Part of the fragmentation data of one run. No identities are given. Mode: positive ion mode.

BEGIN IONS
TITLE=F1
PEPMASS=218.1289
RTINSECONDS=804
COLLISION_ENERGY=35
102.110 2
130.081 3
139.940 7
144.013 2
145.992 13
154.142 18
163.111 11
163.923 6
172.132 100
174.030 4
176.936 30
179.033 2
182.130 4
186.063 2
189.042 2
190.122 28
194.819 24
196.791 4
200.111 54
201.087 5
209.111 5
211.973 34
END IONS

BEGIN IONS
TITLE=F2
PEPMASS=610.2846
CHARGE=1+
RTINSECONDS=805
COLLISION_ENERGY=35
174.201 2
195.063 10
196.068 7
236.225 9
237.231 4
337.330 3
349.389 3
365.218 8
366.290 13
368.177 6
369.193 8
381.159 3
397.266 42
398.252 100
414.326 2
434.159 2
435.185 4
436.211 7
437.219 13
448.216 42
449.236 96
577.743 4
578.364 36
592.332 5
593.335 3
END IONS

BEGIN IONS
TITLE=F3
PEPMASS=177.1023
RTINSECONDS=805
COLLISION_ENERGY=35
160.159 100
END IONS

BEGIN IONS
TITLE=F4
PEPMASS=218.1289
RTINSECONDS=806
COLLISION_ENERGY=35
112.133 3
136.113 4
145.993 14
147.123 4
154.006 10
158.151 2
165.062 3
171.124 30
172.152 72
176.165 4
177.026 6
178.109 6
182.163 5
183.185 3
186.127 2
187.111 2
189.063 3
190.098 10
194.861 3
200.054 61
201.010 13
201.866 5
209.184 5
209.858 7
212.082 100
END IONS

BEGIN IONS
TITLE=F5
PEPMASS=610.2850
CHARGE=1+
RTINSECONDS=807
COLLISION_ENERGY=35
174.199 3
195.092 15
196.116 7
236.168 8
237.194 4
337.329 3
365.212 6
366.181 13
368.250 7
369.259 12
397.244 46
398.225 97
434.307 2
435.256 4
436.134 8
437.154 12
448.210 51
449.197 100
577.432 2
578.325 34
581.296 2
592.150 3
593.214 4
END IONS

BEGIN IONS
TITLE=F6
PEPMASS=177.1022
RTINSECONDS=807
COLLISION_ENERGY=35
160.078 100
END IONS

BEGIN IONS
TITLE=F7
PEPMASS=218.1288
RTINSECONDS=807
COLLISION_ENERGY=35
72.016 5
73.073 17
90.052 4
95.116 3
119.081 4
130.033 3
135.052 2
146.126 11
155.107 3
160.159 3
171.111 28
172.112 80
173.066 5
174.084 15
177.054 33
182.000 8
182.988 13
190.095 5
191.045 3
196.891 8
200.127 100
201.162 18
202.213 15
205.844 10
209.121 14
211.958 44
END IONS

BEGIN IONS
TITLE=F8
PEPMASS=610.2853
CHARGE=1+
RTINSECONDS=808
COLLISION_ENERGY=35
174.204 3
195.064 15
196.162 7
236.149 6
337.261 3
365.171 5
366.278 11
368.239 6
369.227 10
397.187 36
398.216 100
435.211 2
436.148 7
437.146 10
448.144 37
449.177 88
561.349 2
578.247 33
592.338 4
593.339 4
END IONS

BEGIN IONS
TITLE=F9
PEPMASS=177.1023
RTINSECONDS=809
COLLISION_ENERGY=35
160.065 100
END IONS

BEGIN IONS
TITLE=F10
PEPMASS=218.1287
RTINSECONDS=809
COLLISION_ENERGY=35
72.059 15
84.035 2
87.058 3
115.084 3
123.136 2
128.151 3
130.151 2
136.024 2
142.910 3
146.168 14
152.073 3
153.826 2
158.187 10
161.946 2
163.182 7
165.146 18
171.007 4
172.086 100
173.143 4
174.143 12
176.060 13
176.937 13
181.892 3
185.980 3
187.910 7
190.093 18
191.232 2
194.795 17
197.192 4
200.109 70
201.003 6
202.041 3
211.980 38
END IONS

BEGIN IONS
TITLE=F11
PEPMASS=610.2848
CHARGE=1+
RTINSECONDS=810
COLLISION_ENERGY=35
174.143 4
195.127 14
196.213 5
236.258 7
237.276 5
337.154 3
354.248 3
365.200 6
366.197 11
367.226 2
368.247 5
369.325 11
381.382 3
397.213 43
398.229 100
414.227 3
435.350 4
436.170 8
437.210 12
448.241 51
449.218 98
577.628 3
578.232 34
592.364 3
593.311 5
END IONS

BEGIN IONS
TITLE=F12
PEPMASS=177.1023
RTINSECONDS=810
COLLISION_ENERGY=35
160.149 100
END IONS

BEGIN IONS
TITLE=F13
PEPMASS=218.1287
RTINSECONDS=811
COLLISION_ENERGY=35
141.143 4
165.214 15
172.066 100
176.130 23
177.060 11
178.811 3
181.234 3
183.122 42
186.156 12
187.961 25
190.189 14
194.831 13
196.782 7
199.047 2
200.095 61
201.110 9
202.240 2
207.246 8
209.126 16
212.039 6
END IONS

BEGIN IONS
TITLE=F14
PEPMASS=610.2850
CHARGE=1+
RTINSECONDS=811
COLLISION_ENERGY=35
174.130 3
192.222 2
195.142 10
196.217 6
224.207 2
236.145 7
237.257 3
336.113 2
337.181 3
365.344 7
366.280 12
367.325 2
368.181 4
369.261 12
397.218 49
398.224 97
436.221 7
437.255 11
448.173 41
449.169 100
577.750 9
578.393 30
592.222 3
593.291 3
END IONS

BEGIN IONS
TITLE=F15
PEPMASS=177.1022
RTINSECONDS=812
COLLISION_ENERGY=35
160.109 100
END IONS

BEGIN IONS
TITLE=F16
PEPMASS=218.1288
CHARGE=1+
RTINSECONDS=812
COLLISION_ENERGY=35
116.057 3
133.135 3
144.160 5
145.963 14
154.087 3
155.198 6
158.148 41
159.957 2
164.147 2
165.175 24
172.138 100
173.106 3
173.913 10
177.087 18
179.145 16
182.010 2
183.164 17
186.096 11
188.118 37
190.094 6
195.173 21
200.133 50
201.026 6
201.915 5
208.841 18
END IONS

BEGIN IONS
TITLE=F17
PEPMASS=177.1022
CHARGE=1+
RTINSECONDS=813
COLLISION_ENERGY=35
160.098 100
END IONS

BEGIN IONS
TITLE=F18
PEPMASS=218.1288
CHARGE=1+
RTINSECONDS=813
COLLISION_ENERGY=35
72.071 5
73.091 4
96.033 4
112.066 11
121.938 3
133.873 2
142.018 3
146.072 12
148.042 3
150.100 3
154.115 6
158.092 46
166.095 3
172.138 100
174.135 4
175.051 5
177.068 11
179.122 6
183.225 49
186.048 17
188.138 35
194.908 13
196.980 17
200.070 62
201.185 7
209.108 29
211.896 20
END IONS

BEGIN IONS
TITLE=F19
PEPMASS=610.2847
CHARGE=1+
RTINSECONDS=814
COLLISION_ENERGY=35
174.156 3
195.108 13
196.146 7
224.214 2
236.252 5
349.265 3
365.160 6
366.180 11
368.169 6
369.173 12
397.270 45
398.266 100
435.294 4
436.227 7
437.235 12
448.207 51
449.288 100
577.725 9
578.377 26
592.255 4
593.310 3
END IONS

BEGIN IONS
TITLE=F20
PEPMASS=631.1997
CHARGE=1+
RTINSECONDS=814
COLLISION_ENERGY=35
289.078 3
307.142 38
349.267 3
425.044 2
451.034 4
469.078 100
END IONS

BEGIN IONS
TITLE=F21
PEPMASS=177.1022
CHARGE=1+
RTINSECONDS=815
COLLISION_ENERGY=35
160.080 100
END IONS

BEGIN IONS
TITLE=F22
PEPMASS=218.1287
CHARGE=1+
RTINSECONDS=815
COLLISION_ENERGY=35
73.976 3
119.998 15
123.118 5
126.077 3
128.035 2
139.171 2
146.042 6
147.195 3
156.175 29
158.144 91
162.158 10
165.125 74
165.994 10
170.939 6
172.098 71
174.110 9
177.139 29
179.100 37
180.048 9
183.073 77
186.137 51
188.006 100
190.182 27
195.063 47
200.025 84
201.036 30
202.212 26
205.887 9
208.994 78
END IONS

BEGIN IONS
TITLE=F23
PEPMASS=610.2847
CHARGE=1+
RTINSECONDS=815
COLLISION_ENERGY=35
174.181 2
195.038 14
196.089 6
224.233 3
236.159 7
237.234 4
354.294 3
365.196 8
366.253 9
368.159 6
369.287 9
381.211 2
397.203 39
398.242 100
414.409 2
435.171 3
436.141 7
437.160 11
448.202 50
449.262 91
577.698 4
578.360 33
592.249 3
593.195 4
END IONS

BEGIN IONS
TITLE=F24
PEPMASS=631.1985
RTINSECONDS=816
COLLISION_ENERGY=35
289.043 2
307.132 22
424.891 2
451.081 2
468.999 100
END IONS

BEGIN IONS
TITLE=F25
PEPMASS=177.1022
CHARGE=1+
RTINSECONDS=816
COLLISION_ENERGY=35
160.092 100
END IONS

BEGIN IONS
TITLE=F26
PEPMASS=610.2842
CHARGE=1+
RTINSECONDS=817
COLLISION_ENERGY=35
195.126 15
196.174 6
224.204 3
236.204 7
237.217 4
337.285 3
354.213 2
365.237 10
366.178 13
367.192 3
368.174 6
369.152 10
397.229 53
398.246 96
399.319 2
435.264 3
436.199 8
437.207 12
448.209 55
449.241 100
577.319 4
578.223 34
581.180 2
592.223 6
593.267 3
END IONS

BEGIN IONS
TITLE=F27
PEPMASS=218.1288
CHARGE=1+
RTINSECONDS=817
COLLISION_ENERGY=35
95.105 3
112.144 3
117.094 5
122.972 2
132.142 7
133.079 2
141.038 13
147.092 3
147.924 10
155.002 6
158.176 95
165.072 100
166.052 8
172.158 75
173.138 7
174.082 21
174.918 4
176.195 56
177.145 14
178.930 10
182.189 4
183.236 95
186.079 65
188.060 94
190.089 8
192.021 3
195.117 30
197.001 8
200.084 85
201.080 3
201.947 19
202.998 5
206.246 10
209.017 51
END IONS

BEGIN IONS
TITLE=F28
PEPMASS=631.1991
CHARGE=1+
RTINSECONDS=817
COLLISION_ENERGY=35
289.099 2
307.102 32
349.153 3
451.019 5
469.015 100
END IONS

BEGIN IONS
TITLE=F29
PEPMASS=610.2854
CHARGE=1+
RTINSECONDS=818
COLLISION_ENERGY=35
174.168 2
195.108 12
196.190 7
236.187 8
237.190 3
337.155 3
349.240 3
365.220 7
366.237 11
368.171 6
369.186 10
397.224 41
398.254 100
435.351 3
436.247 6
437.210 12
448.209 44
449.227 96
577.645 5
578.279 27
592.238 3
593.338 3
END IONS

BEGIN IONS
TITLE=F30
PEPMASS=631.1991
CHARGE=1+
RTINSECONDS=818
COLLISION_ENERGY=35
289.177 2
307.034 34
451.215 3
469.007 100
END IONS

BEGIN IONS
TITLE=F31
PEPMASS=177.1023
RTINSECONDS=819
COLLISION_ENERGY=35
160.110 100
END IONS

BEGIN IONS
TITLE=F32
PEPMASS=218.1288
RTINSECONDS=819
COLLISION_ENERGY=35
76.096 3
109.133 4
110.996 3
122.135 7
123.049 3
139.183 3
148.114 6
158.150 100
162.046 5
172.143 31
173.018 7
174.188 14
176.113 19
177.063 36
179.138 40
182.069 5
186.098 69
188.196 32
190.056 24
195.057 8
200.164 88
201.153 16
202.055 3
203.011 11
END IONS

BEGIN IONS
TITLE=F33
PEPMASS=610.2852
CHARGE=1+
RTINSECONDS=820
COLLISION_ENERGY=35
174.054 2
195.214 16
196.145 8
224.236 3
225.176 2
236.257 8
337.168 3
349.269 3
365.233 9
366.299 11
368.226 9
369.234 8
380.259 2
381.309 3
397.204 49
398.243 100
405.214 2
436.122 7
437.120 16
448.230 47
449.265 91
578.235 40
592.240 3
593.201 4
END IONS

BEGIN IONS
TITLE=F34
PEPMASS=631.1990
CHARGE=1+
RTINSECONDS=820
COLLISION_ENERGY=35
307.234 51
349.123 2
451.061 5
468.972 100
END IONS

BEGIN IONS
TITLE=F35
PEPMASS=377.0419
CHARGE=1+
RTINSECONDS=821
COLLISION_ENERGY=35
307.924 30
308.943 100
END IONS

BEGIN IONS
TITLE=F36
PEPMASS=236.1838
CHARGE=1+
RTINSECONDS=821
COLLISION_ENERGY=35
86.118 100
87.115 58
151.149 3
166.200 22
END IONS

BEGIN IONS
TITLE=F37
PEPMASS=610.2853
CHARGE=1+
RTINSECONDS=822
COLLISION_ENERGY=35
195.111 14
196.081 6
224.167 2
225.239 2
236.260 6
237.178 4
349.206 2
365.244 8
366.257 13
367.224 2
368.164 8
369.262 11
397.225 38
398.238 100
436.430 7
437.283 9
448.230 44
449.216 93
578.261 38
593.366 3
END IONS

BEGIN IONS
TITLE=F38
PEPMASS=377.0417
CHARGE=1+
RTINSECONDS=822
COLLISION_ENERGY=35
308.112 37
309.045 100
END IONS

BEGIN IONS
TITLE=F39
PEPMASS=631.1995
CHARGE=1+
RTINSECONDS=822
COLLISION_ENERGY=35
213.117 4
214.146 2
289.164 4
307.080 38
349.358 4
355.211 2
419.061 2
424.950 3
432.278 3
436.402 3
441.139 3
450.995 12
469.105 100
501.127 3
539.810 3
559.619 3
583.208 4
599.324 3
613.340 3
END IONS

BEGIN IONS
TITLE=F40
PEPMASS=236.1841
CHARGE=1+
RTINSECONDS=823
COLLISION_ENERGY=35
86.075 100
87.099 59
166.097 17
END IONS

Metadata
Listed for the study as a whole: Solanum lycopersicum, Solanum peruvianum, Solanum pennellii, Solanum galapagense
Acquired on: LTQ-FT (Thermo Fisher Scientific)
This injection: organism: Solanum lycopersicum; tissue: fruit; cultivar: Micro-Tom
Project: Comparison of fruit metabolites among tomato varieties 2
